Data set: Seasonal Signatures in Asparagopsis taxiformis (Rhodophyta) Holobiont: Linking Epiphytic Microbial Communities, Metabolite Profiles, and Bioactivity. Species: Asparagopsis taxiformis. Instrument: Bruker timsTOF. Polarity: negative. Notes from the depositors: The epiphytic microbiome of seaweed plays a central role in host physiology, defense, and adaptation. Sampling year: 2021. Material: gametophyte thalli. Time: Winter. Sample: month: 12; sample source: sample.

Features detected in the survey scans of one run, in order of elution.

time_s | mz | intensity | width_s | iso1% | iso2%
376 | 352.2132 | 4.5e3 | 6 | - | -
376 | 182.8248 | 2.8e3 | 11 | - | -
376 | 313.1577 | 2.0e3 | 10 | - | -
378 | 144.9646 | 1.3e3 | 16 | - | -
379 | 249.1504 | 3.3e3 | 5 | - | -
379 | 311.2225 | 3.2e3 | 12 | - | -
380 | 520.5521 | 4.0e3 | 5 | - | -
380 | 239.0599 | 3.7e3 | 7 | - | -
380 | 349.2384 | 2.1e3 | 8 | - | -
381 | 114.9341 | 3.0e3 | 137 | - | -
383 | 315.1964 | 3.8e3 | 15 | - | -
383 | 244.9062 | 2.1e3 | 162 | - | -
384 | 337.2363 | 2.2e3 | 5 | - | -
384 | 353.2338 | 2.0e3 | 4 | - | -
384 | 236.1059 | 1.3e3 | 16 | - | -
385 | 427.0413 | 3.0e3 | 6 | - | -
385 | 489.9548 | 2.9e3 | 5 | - | -
385 | 485.9587 | 2.4e3 | 4 | - | -
385 | 309.2070 | 1.8e3 | 12 | - | -
386 | 454.2560 | 1.9e3 | 19 | - | -
386 | 335.2229 | 1.4e3 | 8 | - | -
388 | 223.1343 | 3.4e3 | 5 | - | -
388 | 313.2389 | 1.5e3 | 10 | - | -
388 | 276.7998 | 1.5e3 | 9 | - | -
388 | 118.9270 | 1.4e3 | 21 | - | -
389 | 549.5607 | 4.4e3 | 5 | - | -
389 | 551.5589 | 3.9e3 | 7 | - | -
389 | 327.2178 | 2.8e3 | 10 | - | -
390 | 656.5233 | 2.8e3 | 6 | - | -
391 | 423.1412 | 2.8e3 | 18 | - | -
391 | 293.2119 | 2.2e3 | 14 | - | -
391 | 529.1059 | 1.6e3 | 6 | - | -
391 | 288.8879 | 1.2e3 | 9 | - | -
392 | 401.1596 | 1.9e3 | 15 | - | -
392 | 197.1543 | 1.4e3 | 10 | - | -
394 | 138.9105 | 2.0e3 | 141 | - | -
395 | 664.6132 | 3.8e3 | 6 | - | -
395 | 662.6161 | 3.7e3 | 6 | - | -
395 | 660.6167 | 2.1e3 | 5 | - | -
397 | 465.0918 | 1.8e3 | 5 | - | -
